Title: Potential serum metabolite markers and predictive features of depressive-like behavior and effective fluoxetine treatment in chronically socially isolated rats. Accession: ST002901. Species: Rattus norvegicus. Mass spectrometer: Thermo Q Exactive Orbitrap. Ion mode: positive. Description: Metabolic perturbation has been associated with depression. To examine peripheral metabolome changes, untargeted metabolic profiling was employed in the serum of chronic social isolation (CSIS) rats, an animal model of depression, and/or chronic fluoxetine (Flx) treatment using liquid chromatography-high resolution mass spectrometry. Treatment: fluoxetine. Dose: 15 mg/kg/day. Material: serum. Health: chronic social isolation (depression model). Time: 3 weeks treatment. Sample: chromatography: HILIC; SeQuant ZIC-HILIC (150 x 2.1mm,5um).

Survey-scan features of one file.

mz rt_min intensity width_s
390.9569 11.60 8.9e4 26
173.9829 11.60 8.1e4 23
675.8765 11.65 5.8e5 23
474.9391 11.65 5.7e5 49
78.0946 11.65 4.5e5 10
217.1043 11.65 3.8e5 42
216.9223 11.65 3.8e5 52
513.9194 11.65 3.3e5 36
445.9319 11.65 3.0e5 42
85.6488 11.65 2.5e5 23
458.9445 11.65 1.3e5 42
760.8179 11.65 9.0e4 19
115.0694 11.65 7.5e4 72
757.9036 11.71 1.4e6 10
825.8909 11.71 1.3e6 10
260.0112 11.71 9.1e5 10
83.0579 11.71 4.0e5 26
730.8902 11.71 1.6e5 29
64.0231 11.71 1.5e5 42
526.9316 11.71 1.4e5 39
76.0756 11.71 9.1e4 319
64.0297 11.71 8.7e4 16
83.0508 11.71 8.3e4 33
444.9784 11.76 1.3e6 13
151.0475 11.76 8.1e5 13
130.0621 11.76 3.5e5 16
107.0602 11.76 1.5e5 16
149.0183 11.76 7.2e4 19
231.1698 11.81 1.5e6 13
746.8884 11.81 2.4e5 29
433.0919 11.81 9.4e4 23
874.9495 11.87 8.5e5 16
863.9584 11.87 7.7e5 16
885.9403 11.87 7.3e5 13
852.9671 11.87 6.6e5 13
897.4325 11.87 3.9e5 13
67.0291 11.87 4.9e4 119
235.0660 11.92 5.6e5 16
191.1023 11.92 5.3e5 20
186.1057 11.92 4.8e5 13
83.0576 11.92 4.7e5 23
303.0531 11.92 1.9e5 19
239.0134 11.92 1.3e5 29
316.9843 11.92 9.6e4 16
241.0289 11.92 9.6e4 36
120.0653 11.98 1.6e6 13
106.0467 11.98 1.2e6 19
61.0398 11.98 8.3e5 45
192.0370 11.98 6.7e5 10
123.0853 11.98 6.7e5 33
255.9773 11.98 6.3e5 16
213.0842 11.98 4.2e5 13
148.0732 12.03 1.4e6 13
117.0657 12.03 1.3e6 13
152.0315 12.03 1.2e6 10
102.0548 12.03 7.4e5 19
146.0809 12.03 6.6e5 29
125.0150 12.03 4.1e5 75
112.0504 12.03 3.7e5 664
125.0708 12.03 2.0e5 13
268.9824 12.03 1.9e5 10
80.0494 12.03 1.8e5 13
112.0391 12.03 1.6e5 10
544.3385 12.03 1.1e5 132
175.1074 12.03 8.2e4 33
299.1822 12.03 6.1e4 69
156.0718 12.03 6.0e4 62
158.1537 12.03 5.1e4 49
113.1071 12.08 8.6e5 19
79.0429 12.08 7.6e5 13
149.0264 12.08 5.0e5 10
166.0861 12.08 3.9e5 197
518.3209 12.08 1.8e5 23
144.0653 12.08 1.1e5 122
83.0527 12.08 1.1e5 46
229.1543 12.08 5.8e4 23
141.0714 12.08 5.6e4 19
88.0391 12.14 7.2e5 10
285.9878 12.14 2.6e5 10
318.0640 12.14 2.2e5 10
126.0218 12.14 1.2e5 52
60.0809 12.14 6.7e4 128
82.0416 12.14 6.4e4 211
133.0316 12.14 4.6e4 132
87.0552 12.19 1.2e6 13
277.0376 12.19 7.6e5 10
116.0340 12.19 6.8e5 10
88.0755 12.19 5.0e5 26
203.1023 12.19 3.4e5 13
106.0527 12.19 3.2e5 10
74.0236 12.19 2.9e5 16
154.0205 12.19 2.7e5 10
157.0605 12.19 1.7e5 10
189.0867 12.19 1.2e5 10
79.9897 12.19 1.1e5 95
138.0546 12.19 1.1e5 20
265.1112 12.19 9.8e4 78
238.1114 12.19 7.3e4 102
566.3203 12.19 7.1e4 13
125.0758 12.19 6.1e4 39
